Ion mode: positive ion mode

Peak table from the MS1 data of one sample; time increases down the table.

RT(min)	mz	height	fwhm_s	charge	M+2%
13.04	899.441	1.6e1	4	-	-
13.05	143.961	3.9e1	7	-	-
13.06	137.963	1.6e1	3	-	-
13.07	223.985	2.3e1	5	-	-
13.09	243.881	2.2e1	10	-	-
13.10	158.968	2.8e1	4	-	-
13.12	550.387	7.3e1	4	-	-
13.12	111.524	5.2e1	42	-	-
13.12	113.017	2.5e1	5	-	-
13.12	271.075	1.8e1	4	-	-
13.12	415.211	1.8e1	6	-	-
13.12	595.261	8.7e1	5	-	-
13.12	901.918	5.6e1	4	-	-
13.12	694.410	4.9e1	8	-	-
13.12	659.318	4.6e1	3	-	-
13.12	464.691	3.2e1	5	-	-
13.12	812.403	3.1e1	3	-	-
13.12	855.436	3.1e1	4	-	-
13.12	340.346	2.0e1	3	-	-
13.13	892.484	3.4e1	2	-	-
13.13	524.271	2.5e1	3	-	-
13.13	902.896	2.4e1	4	-	-
13.13	900.905	1.8e1	4	-	-
13.15	590.393	1.9e1	5	-	-
13.17	353.251	7.4e1	2	-	-
13.17	182.963	4.7e1	3	-	-
13.17	143.964	4.6e1	7	-	-
13.17	115.968	2.6e1	4	-	-
13.18	338.267	4.2e1	4	-	-
13.18	113.968	2.8e1	18	-	-
13.19	100.019	1.9e1	7	-	-
13.20	112.520	3.0e1	16	-	-
13.20	101.074	1.6e1	8	-	-
13.20	241.880	1.6e1	3	-	-
13.21	457.210	5.7e1	11	-	-
13.23	139.992	6.5e1	30	-	-
13.23	435.236	5.5e1	5	-	-
13.23	491.140	4.3e1	4	1	-
13.23	263.228	3.2e1	7	-	-
13.23	115.972	2.3e1	3	-	-
13.23	507.309	1.8e1	7	-	-
13.23	869.417	1.5e1	4	-	-
13.23	457.202	5.0e1	6	-	-
13.25	435.227	5.3e1	8	1	-
13.26	418.223	2.5e1	9	-	-
13.27	184.985	5.1e1	16	-	-
13.27	117.965	2.0e1	3	-	-
13.28	331.274	1.8e1	5	-	-
13.29	515.288	2.3e1	5	-	-
13.29	313.264	2.0e1	5	-	-
13.30	141.002	3.9e1	7	-	-
13.30	779.394	2.7e1	7	-	-
13.31	182.965	4.2e1	10	-	-
13.31	243.881	2.7e1	4	-	-
13.32	143.967	4.5e1	4	-	-
13.32	115.968	2.9e1	6	-	-
13.33	158.965	3.0e1	9	-	-
13.33	101.074	1.5e1	6	-	-
13.34	101.078	1.8e1	6	-	-
13.34	223.987	2.6e1	9	-	-
13.36	139.993	7.1e1	5	-	-
13.37	261.216	6.6e1	5	-	-
13.38	565.181	1.6e1	2	-	-
13.39	774.427	1.6e1	5	-	-
13.39	531.234	6.2e1	4	-	-
13.39	545.353	4.4e1	10	-	-
13.39	577.377	1.6e1	4	-	-
13.40	139.990	6.3e1	5	-	-
13.40	780.405	2.3e1	6	-	-
13.41	165.986	2.0e1	5	-	-
13.42	338.266	5.5e1	9	-	-
13.42	113.970	2.2e1	8	-	-
13.42	101.077	1.6e1	8	-	-
13.43	100.015	1.8e1	19	-	-
13.44	336.313	5.1e1	3	-	-
13.44	917.436	2.4e1	3	-	-
13.44	291.594	2.3e1	4	-	-
13.45	578.159	2.5e1	3	-	-
13.45	563.164	1.6e1	7	-	-
13.46	565.170	3.9e1	6	-	-
13.47	302.967	7.5e1	5	-	-
13.47	493.262	2.3e1	5	-	-
13.48	466.241	8.4e1	7	-	-
13.48	987.417	4.6e1	7	-	-
13.48	291.600	3.3e1	12	-	-
13.48	711.137	2.8e1	3	-	-
13.48	467.235	2.0e1	5	-	-
13.49	917.448	3.1e1	13	-	-
13.49	567.155	1.9e1	7	-	-
13.49	947.453	1.8e1	4	-	-
13.49	563.176	1.7e1	6	-	-
13.50	991.477	6.6e1	8	-	-
13.50	313.253	3.5e1	6	-	-
13.50	1013.451	2.7e1	8	-	-
13.50	223.983	2.1e1	5	-	-
13.50	525.205	1.7e1	2	-	-
13.50	531.235	8.6e1	9	-	-
13.50	302.971	8.5e1	4	-	-
13.50	464.175	1.7e1	3	2	-
13.52	893.418	7.5e1	8	1	-
13.52	529.361	5.0e1	4	-	-
13.52	304.963	4.8e1	5	-	-
13.52	1047.377	2.8e1	3	-	-
13.52	967.481	2.6e1	7	-	-
13.53	290.597	5.8e1	11	-	-
13.53	639.077	2.7e1	6	-	-
13.53	113.967	1.9e1	7	-	-
13.54	541.148	6.4e1	10	-	-
13.54	510.250	3.6e1	4	-	-
13.55	537.166	6.6e1	6	-	-
13.55	336.312	4.7e1	3	-	-
13.55	140.997	4.1e1	7	-	-
13.55	987.445	3.3e1	5	-	-
13.55	112.522	2.9e1	20	-	-
13.55	145.958	2.3e1	14	-	-
13.55	291.103	2.1e1	11	-	-
13.56	966.456	6.5e1	10	-	-
13.56	474.242	2.9e1	4	-	-
13.56	448.234	7.3e1	7	-	-
13.56	1021.373	4.7e1	8	1	-
13.56	304.966	4.5e1	5	-	-
13.56	541.308	1.6e1	4	-	-
13.57	270.088	7.8e1	11	-	-
13.57	448.229	5.6e1	5	-	-
13.57	633.369	5.4e1	3	-	-
13.57	599.364	2.7e1	7	-	-
13.58	143.964	5.7e1	6	-	-
13.58	271.087	3.5e1	7	-	-
13.58	600.372	2.6e1	2	-	-
13.59	101.074	1.7e1	5	-	-
13.59	145.953	1.5e1	4	-	-
13.60	115.968	2.6e1	4	-	-
13.60	112.519	2.4e1	5	-	-
13.60	165.988	1.9e1	5	-	-
13.60	154.966	1.9e1	3	-	-
13.61	115.970	2.8e1	8	-	-
13.63	100.019	1.7e1	18	-	-
13.64	483.245	4.5e1	4	1	-
13.64	534.253	1.7e1	5	-	-
13.67	113.019	3.4e1	8	-	-
13.67	633.373	2.2e1	5	-	-
13.67	241.884	1.6e1	6	-	-
13.67	615.363	1.5e1	6	-	-
13.68	491.139	3.9e1	6	-	-
13.69	139.992	7.9e1	20	-	-
13.69	435.234	4.1e1	11	-	-
13.69	493.145	2.0e1	6	-	-
13.69	458.213	1.6e1	4	-	-
13.70	263.230	5.7e1	8	-	-
13.70	418.230	5.3e1	8	-	-
13.70	243.881	3.9e1	10	-	-
13.72	333.120	8.0e1	5	-	-
13.72	182.965	4.0e1	11	-	-
13.72	313.895	2.0e1	2	-	-
13.74	457.202	4.7e1	5	-	-
13.74	608.213	3.1e1	4	-	-
13.74	376.298	2.7e1	6	-	-
13.75	457.210	5.0e1	17	-	-
13.75	263.233	3.8e1	3	-	-
13.77	545.350	8.0e1	6	-	-
13.77	747.375	5.9e1	7	1	-
13.77	482.297	5.0e1	4	-	-
13.77	563.360	3.6e1	3	-	-
13.77	517.339	1.6e1	3	-	-
13.78	241.886	2.3e1	5	-	-
13.78	335.248	2.0e1	3	-	-
13.78	165.989	1.7e1	5	-	-
13.78	418.229	3.6e1	3	-	-
13.78	743.402	1.5e1	5	-	-
13.79	546.343	3.6e1	5	-	-
13.79	599.377	2.9e1	5	-	-
13.80	113.019	3.9e1	24	-	-
13.80	491.144	3.6e1	10	-	-
13.81	337.259	8.3e1	4	-	-
13.82	141.000	3.7e1	12	-	-
13.82	101.076	1.5e1	3	-	-
13.83	280.259	3.2e1	2	-	-
13.84	742.419	2.4e1	4	-	-
13.86	113.021	3.4e1	16	-	-
13.86	600.383	1.7e1	5	-	-
13.88	338.262	1.5e1	5	-	-
13.89	145.958	2.4e1	14	-	-
13.89	144.986	1.5e1	4	-	-
13.90	418.225	2.2e1	8	-	-
13.90	338.254	1.7e1	8	-	-
13.91	182.967	4.7e1	8	-	-
13.92	241.872	2.0e1	4	-	-
13.93	112.521	3.2e1	22	-	-
13.94	137.972	1.7e1	6	-	-
13.94	223.987	3.3e1	20	-	-
13.96	186.980	4.1e1	7	-	-
13.96	101.077	2.0e1	4	-	-
13.97	143.962	6.1e1	13	-	-
13.97	457.212	3.6e1	8	-	-
13.98	457.201	3.3e1	7	-	-
13.98	435.239	2.8e1	10	-	-
13.98	100.018	2.1e1	9	-	-
13.99	184.985	7.6e1	28	-	-
13.99	616.375	5.4e1	4	-	-
13.99	551.379	2.0e1	6	-	-
14.00	600.378	8.8e1	4	-	-
14.00	617.376	8.0e1	6	-	-
14.00	633.371	7.4e1	4	1	-
14.00	140.996	4.3e1	13	-	-
14.00	491.138	2.3e1	5	-	-
14.00	632.370	1.5e1	4	-	-
14.00	182.962	4.6e1	15	-	-
14.00	243.881	4.1e1	5	-	-
14.01	550.357	5.8e1	5	-	-
14.01	381.223	1.8e1	5	-	-
14.02	139.991	8.8e1	28	-	-
14.04	184.987	7.0e1	5	-	-
14.04	113.964	1.9e1	7	-	-
14.05	223.991	2.1e1	3	-	-
14.06	115.969	2.7e1	8	-	-
14.06	158.964	2.0e1	6	-	-
14.08	245.871	1.6e1	7	-	-
14.11	140.999	3.5e1	4	-	-
14.11	452.367	4.2e1	2	-	-
14.11	112.524	2.8e1	7	-	-
14.12	616.379	3.9e1	3	-	-
14.13	223.984	2.3e1	2	-	-
14.13	205.156	1.5e1	3	-	-
14.14	338.131	4.6e1	5	-	-
14.14	243.886	3.4e1	4	-	-
14.14	179.143	2.3e1	3	-	-
14.15	332.136	5.6e1	4	-	-
14.15	123.121	2.8e1	4	-	-
14.15	618.389	2.4e1	5	-	-
14.16	616.366	6.1e1	2	-	-
14.16	243.206	5.5e1	5	-	-
14.16	601.380	5.1e1	3	-	-
14.16	223.161	3.1e1	4	-	-
14.16	269.076	3.1e1	3	-	-
14.16	301.203	2.2e1	4	-	-
14.16	137.134	1.5e1	5	-	-
14.16	109.105	3.3e1	5	-	-
14.16	817.349	3.0e1	4	1	-
14.16	527.203	2.7e1	5	-	-
14.17	332.129	4.6e1	3	-	-
14.18	141.989	2.0e1	4	-	-
14.20	765.343	3.1e1	4	-	-
14.20	542.141	1.8e1	5	-	-
14.20	291.097	1.8e1	4	-	-
14.20	641.074	1.6e1	5	-	-
14.21	1443.779	7.8e1	5	1	50
14.21	806.323	6.8e1	2	-	-
14.21	513.363	3.4e1	6	-	-
14.21	725.362	3.1e1	3	-	-
14.21	760.321	2.0e1	6	-	-
14.22	814.330	3.7e1	7	-	-
14.22	487.319	3.2e1	5	-	-
14.22	661.295	3.2e1	7	-	-
14.22	386.169	3.0e1	4	-	-
14.22	1094.559	2.6e1	4	2	-
14.22	667.330	8.0e1	5	-	-
14.22	749.373	5.7e1	8	-	-
14.22	273.072	5.6e1	4	-	-
14.22	269.085	5.1e1	4	-	-
14.22	691.355	4.7e1	6	-	-
14.22	649.356	4.6e1	7	-	-
14.22	750.367	3.9e1	3	-	-
14.22	143.962	3.4e1	3	-	-
14.22	1351.445	2.4e1	4	-	-
14.22	253.172	1.7e1	4	-	-
14.23	1251.532	8.0e1	8	1	33
14.23	798.475	3.7e1	4	-	-
14.23	609.329	2.4e1	4	-	-
14.23	391.201	1.7e1	6	-	-
14.24	510.188	1.8e1	3	-	-
14.25	270.590	5.2e1	6	-	-
14.25	624.288	4.8e1	7	2	-
14.25	513.371	3.9e1	5	-	-
14.25	685.071	2.3e1	4	-	-
14.25	766.323	1.8e1	6	-	-
14.26	894.849	2.7e1	4	-	-
14.26	1009.430	2.5e1	6	-	-
14.27	302.971	3.5e1	4	-	-
14.27	115.968	1.8e1	10	-	-
14.27	352.303	5.4e1	3	-	-
14.27	1215.623	5.2e1	5	1	-
14.27	561.294	4.4e1	4	2	-
14.27	1248.541	2.7e1	7	-	-
14.27	702.407	2.5e1	5	-	-
14.27	695.401	2.4e1	4	-	-
14.28	433.221	8.2e1	6	-	-
14.28	536.150	4.7e1	8	-	-
14.28	1733.779	3.8e1	4	-	-
14.28	562.296	3.8e1	4	-	-
14.28	1734.761	2.7e1	3	-	-
14.28	435.238	2.2e1	5	-	-
14.28	537.648	1.6e1	2	-	-
14.28	395.244	1.6e1	3	-	-
14.29	581.358	8.3e1	4	-	-
14.29	264.235	5.4e1	4	-	-
14.29	624.274	4.4e1	3	-	-
14.29	918.432	2.5e1	6	-	-
14.29	662.401	2.4e1	5	-	-
14.30	1505.573	5.9e1	8	1	-
14.30	536.161	5.4e1	11	-	-
14.30	597.352	5.3e1	6	-	-
14.30	660.423	3.6e1	4	-	-
14.30	514.270	3.0e1	9	-	-
14.31	573.359	8.0e1	5	1	-
14.31	1018.376	4.7e1	7	-	-
14.31	1025.371	3.7e1	10	-	-
14.31	566.374	2.8e1	3	-	-
14.31	782.244	1.6e1	5	-	-
14.32	1019.370	8.6e1	12	-	-
14.32	582.364	6.0e1	4	-	-
14.32	598.366	4.6e1	6	-	-
14.32	167.107	3.8e1	5	-	-
14.32	631.358	2.9e1	7	-	-
14.32	1559.514	2.5e1	6	-	-
14.32	466.440	2.5e1	2	-	-
14.32	1121.285	2.1e1	3	-	-
14.32	1525.549	2.0e1	5	-	-
14.33	917.433	3.8e1	12	-	-
14.33	1501.586	2.6e1	7	-	-
14.33	528.288	2.8e1	7	-	-
14.33	1507.588	2.5e1	10	-	-
14.34	502.692	7.7e1	10	2	-
14.34	1024.376	7.2e1	15	-	-
14.34	542.155	6.1e1	22	-	-
14.34	538.154	5.5e1	14	-	-
14.34	780.266	4.4e1	12	2	-
14.34	540.662	3.3e1	4	-	-
14.34	501.194	3.0e1	10	-	-
14.34	527.208	2.4e1	8	-	-
14.35	269.088	4.9e1	17	2	-
14.35	304.962	2.4e1	3	-	-
14.35	434.215	1.9e1	3	-	-
14.35	1049.339	1.6e1	7	-	-
14.35	165.985	1.5e1	4	-	-
14.36	504.184	2.4e1	5	-	-
14.36	711.147	1.5e1	5	-	-
14.37	291.598	4.8e1	13	-	-
14.37	781.257	4.1e1	5	2	-
14.37	143.966	3.2e1	3	-	-
14.37	186.980	3.0e1	13	-	-
14.37	1043.350	2.8e1	5	-	-
14.37	140.996	2.7e1	3	-	-
14.37	145.955	1.6e1	7	-	-
14.38	578.158	8.1e1	5	-	-
14.38	763.389	6.2e1	4	-	-
14.38	536.153	5.5e1	10	-	-
14.38	272.083	3.8e1	13	-	-
14.38	539.656	2.9e1	10	-	-
14.38	1502.572	2.0e1	10	-	-
14.38	613.183	1.8e1	4	-	-
14.38	268.584	1.7e1	7	-	-
14.38	443.311	1.6e1	5	-	-
14.38	270.589	8.1e1	11	-	-
14.38	538.653	2.4e1	4	-	-
14.38	547.144	2.0e1	4	-	-
14.38	158.967	1.5e1	4	-	-
14.39	639.081	4.0e1	18	-	-
14.39	1527.567	1.6e1	3	-	-
14.40	512.196	8.3e1	18	-	-
14.40	1025.361	3.8e1	7	-	-
14.40	141.001	3.1e1	7	-	-
14.40	304.966	2.5e1	2	-	-
14.41	271.592	4.5e1	9	-	-
14.41	781.273	4.1e1	4	-	-
14.41	513.178	3.2e1	5	-	-
14.41	599.362	3.0e1	8	-	-
14.41	607.151	1.6e1	7	-	-
14.42	510.203	3.4e1	5	-	-
14.42	552.521	1.9e1	6	-	-
14.43	291.103	2.8e1	5	-	-
14.43	615.354	2.7e1	8	-	-
14.43	990.432	2.5e1	5	-	-
14.43	827.423	1.6e1	4	-	-
14.43	616.374	3.0e1	4	-	-
14.44	600.381	2.6e1	5	-	-
14.44	300.960	2.1e1	4	-	-
14.45	433.210	3.8e1	13	-	-
14.45	540.654	2.8e1	5	-	-
14.45	113.967	1.6e1	14	-	-
14.46	468.238	2.4e1	5	-	-
14.46	1043.363	2.1e1	5	-	-
14.47	537.651	1.8e1	8	-	-
14.47	544.150	1.6e1	4	-	-
14.47	1122.303	1.5e1	4	-	-
14.48	949.456	2.7e1	8	-	-
14.48	580.181	2.3e1	3	-	-
14.48	620.549	2.1e1	4	-	-
14.48	506.439	2.1e1	4	-	-
14.48	711.154	1.9e1	8	-	-
14.49	352.306	4.2e1	4	-	-
14.49	626.266	2.0e1	4	-	-
14.50	639.091	3.7e1	10	-	-
14.50	140.996	3.7e1	6	-	-
14.50	304.961	3.0e1	6	-	-
14.50	680.428	2.7e1	4	-	-
14.50	101.076	2.6e1	15	-	-
14.50	506.432	2.1e1	4	-	-
14.50	508.451	2.0e1	5	-	-
14.51	468.252	2.4e1	4	-	-
14.51	616.370	2.2e1	6	-	-
